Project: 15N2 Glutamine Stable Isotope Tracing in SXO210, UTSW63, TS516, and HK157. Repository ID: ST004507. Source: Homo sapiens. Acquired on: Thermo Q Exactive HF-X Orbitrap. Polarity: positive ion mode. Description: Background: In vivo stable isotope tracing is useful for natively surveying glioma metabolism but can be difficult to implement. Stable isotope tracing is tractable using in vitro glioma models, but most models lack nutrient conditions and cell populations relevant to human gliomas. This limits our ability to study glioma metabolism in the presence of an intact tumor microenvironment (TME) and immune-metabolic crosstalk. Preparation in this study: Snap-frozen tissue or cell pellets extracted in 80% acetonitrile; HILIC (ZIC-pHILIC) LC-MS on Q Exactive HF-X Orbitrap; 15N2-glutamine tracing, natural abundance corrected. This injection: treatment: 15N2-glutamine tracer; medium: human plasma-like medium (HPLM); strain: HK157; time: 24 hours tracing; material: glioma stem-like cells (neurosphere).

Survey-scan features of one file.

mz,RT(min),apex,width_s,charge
422.035,12.83,3.8e4,8,-
685.946,12.83,3.8e4,6,-
388.991,12.83,3.7e4,7,-
383.216,12.83,3.4e4,34,-
327.078,12.83,3.1e4,20,-
148.060,12.83,2.7e4,10,-
268.131,12.83,2.4e4,32,-
464.003,12.85,1.8e5,12,1
388.021,12.85,1.7e5,13,1
286.054,12.85,1.2e5,9,-
224.831,12.85,8.8e4,20,-
597.946,12.85,8.4e4,12,-
687.107,12.85,8.1e4,8,-
397.987,12.85,8.1e4,10,-
406.054,12.85,7.4e4,10,-
102.127,12.85,6.1e4,21,-
100.112,12.85,6.0e4,13,-
180.086,12.85,5.1e4,26,-
441.951,12.85,5.0e4,9,-
237.115,12.85,4.4e4,82,-
442.021,12.85,4.1e4,9,-
709.091,12.85,4.1e4,7,-
665.126,12.85,4.1e4,8,-
492.138,12.85,4.0e4,7,-
447.959,12.85,3.9e4,13,-
667.101,12.85,3.4e4,7,-
94.065,12.85,2.9e4,17,-
539.914,12.85,2.6e4,8,-
156.029,12.85,2.5e4,7,-
107.085,12.85,2.4e4,20,-
479.977,12.87,8.4e4,13,-
129.102,12.87,7.7e4,19,-
122.106,12.87,7.3e4,27,-
419.969,12.87,7.1e4,12,-
193.001,12.87,6.1e4,10,-
147.146,12.87,5.5e4,16,-
251.053,12.87,5.3e4,13,-
147.116,12.87,5.1e4,6,-
330.072,12.87,5.0e4,16,-
186.123,12.87,4.3e4,16,-
120.065,12.87,4.2e4,19,-
118.062,12.87,3.9e4,113,-
130.061,12.87,3.9e4,15,-
178.035,12.87,3.9e4,15,-
172.116,12.87,3.6e4,10,-
510.837,12.87,3.2e4,7,-
122.090,12.87,2.9e4,6,-
122.088,12.87,2.7e4,26,-
151.096,12.87,2.5e4,35,-
200.058,12.89,4.9e4,26,-
191.076,12.91,1.2e5,18,-
95.085,12.91,7.3e4,112,-
112.075,12.91,5.0e4,15,-
421.172,12.91,4.2e4,111,-
314.146,12.91,4.1e4,18,-
164.929,12.91,3.3e4,28,-
235.080,12.91,3.2e4,6,-
352.936,12.91,2.4e4,9,-
232.997,12.91,2.4e4,21,-
363.045,12.93,6.4e4,20,-
169.094,12.93,6.3e4,16,-
297.081,12.93,4.1e4,41,-
166.086,12.93,3.5e4,7,-
404.175,12.93,2.8e4,25,-
172.975,12.95,6.4e4,33,-
149.059,12.95,3.2e4,16,-
122.078,12.97,6.3e4,13,-
385.027,12.97,5.8e4,19,-
147.109,12.97,4.5e4,12,-
296.101,12.97,2.6e4,27,-
207.050,12.99,4.7e4,21,-
292.935,12.99,3.9e4,23,-
239.105,12.99,3.5e4,25,-
202.068,12.99,3.4e4,23,-
394.946,12.99,2.9e4,18,-
204.098,12.99,2.9e4,22,-
149.044,12.99,2.9e4,25,-
266.865,12.99,2.7e4,36,-
315.066,12.99,2.6e4,10,-
250.024,13.00,1.3e5,26,-
254.979,13.00,8.7e4,19,-
188.091,13.00,5.6e4,11,-
167.996,13.00,4.6e4,26,-
195.122,13.00,3.6e4,65,-
311.133,13.00,3.5e4,43,-
481.014,13.00,3.4e4,13,-
171.149,13.02,4.3e5,36,-
126.970,13.02,2.2e5,36,-
140.985,13.02,1.6e5,35,-
111.091,13.02,6.3e4,99,-
502.996,13.02,3.4e4,15,-
228.195,13.02,3.0e4,30,-
152.070,13.02,2.7e4,7,-
281.050,13.02,2.7e4,9,-
190.107,13.04,7.8e4,108,-
200.893,13.04,3.8e4,12,-
141.065,13.04,3.0e4,12,-
299.061,13.04,2.7e4,8,-
276.195,13.04,2.6e4,9,-
85.051,13.04,2.5e4,32,-
158.153,13.06,4.8e4,49,-
137.071,13.06,4.4e4,32,-
149.023,13.08,3.9e5,78,-
270.953,13.08,4.6e4,30,-
240.093,13.08,2.7e4,21,-
175.118,13.10,1.4e5,6,-
526.812,13.10,3.5e4,12,-
132.084,13.10,3.1e4,8,-
186.039,13.10,2.7e4,12,-
122.057,13.12,6.5e4,21,-
276.961,13.12,5.5e4,50,-
316.954,13.12,4.3e4,15,-
392.910,13.12,3.3e4,14,-
337.941,13.12,2.7e4,6,-
313.174,13.12,2.5e4,13,-
405.198,13.14,5.2e4,37,-
117.065,13.14,4.1e4,42,-
372.070,13.14,3.4e4,14,-
166.086,13.14,3.3e4,15,-
168.945,13.14,3.1e4,19,-
153.980,13.14,2.7e4,23,-
144.982,13.14,2.6e4,26,-
134.081,13.14,2.6e4,13,-
432.886,13.16,2.5e4,18,-
403.178,13.22,4.8e4,6,-
160.096,13.22,2.7e4,9,-
107.085,13.22,2.4e4,30,-
162.034,13.24,4.4e5,6,-
130.061,13.24,3.8e4,44,-
810.741,13.24,3.1e4,23,-
395.943,13.24,2.7e4,14,-
239.148,13.24,2.5e4,9,-
588.799,13.26,2.9e4,6,-
151.096,13.26,2.8e4,39,-
178.035,13.26,2.8e4,18,-
511.856,13.26,2.5e4,11,-
339.970,13.28,4.2e4,20,-
206.066,13.28,2.9e4,22,-
240.994,13.30,3.6e4,56,-
313.113,13.30,2.7e4,30,-
122.107,13.32,6.1e4,42,-
122.078,13.34,5.9e4,21,-
357.980,13.34,4.8e4,27,-
195.087,13.34,2.9e4,21,-
122.087,13.34,2.9e4,15,-
392.873,13.36,5.4e4,28,-
438.839,13.38,8.5e4,96,-
484.827,13.38,6.2e4,67,-
100.075,13.38,6.2e4,22,-
332.047,13.38,4.3e4,22,-
245.070,13.38,3.9e4,28,-
373.097,13.38,3.7e4,21,-
237.992,13.38,3.4e4,20,-
334.910,13.38,3.4e4,14,-
315.066,13.38,3.3e4,28,-
84.064,13.38,3.2e4,30,-
139.061,13.38,2.4e4,13,-
222.984,13.39,5.6e4,6,-
206.066,13.39,3.6e4,67,-
221.071,13.39,3.1e4,19,-
143.106,13.39,2.7e4,22,-
223.063,13.41,1.8e5,160,-
126.055,13.41,6.2e4,12,-
352.970,13.41,4.7e4,26,-
175.104,13.41,4.0e4,23,-
124.085,13.41,3.9e4,36,-
382.875,13.41,3.6e4,34,-
432.084,13.41,3.2e4,28,-
120.023,13.41,2.4e4,19,-
131.081,13.43,4.5e5,253,-
447.115,13.43,2.4e5,163,1
175.114,13.43,2.1e5,18,-
91.054,13.43,2.1e5,402,-
158.092,13.43,2.0e5,8,-
119.081,13.43,7.4e4,19,-
175.106,13.43,6.7e4,16,-
312.899,13.43,6.3e4,47,-
461.898,13.43,5.4e4,12,-
158.012,13.43,4.8e4,12,-
187.126,13.43,4.5e4,27,-
588.799,13.43,3.8e4,65,-
542.813,13.43,3.1e4,30,-
223.000,13.43,2.9e4,7,-
158.922,13.43,2.8e4,26,-
268.132,13.43,2.7e4,48,-
122.074,13.43,2.5e4,16,-
213.159,13.45,5.3e4,8,-
419.314,13.45,4.3e4,36,-
338.907,13.45,3.4e4,27,-
826.713,13.45,3.3e4,69,-
355.086,13.45,2.9e4,6,-
386.152,13.45,2.5e4,9,-
294.876,13.45,2.4e4,9,-
213.074,13.45,2.4e4,8,-
150.112,13.47,3.5e5,136,1
136.061,13.47,2.0e5,70,-
314.917,13.47,1.2e5,123,-
106.086,13.47,1.1e5,93,-
340.949,13.47,8.4e4,137,-
102.055,13.47,7.9e4,13,-
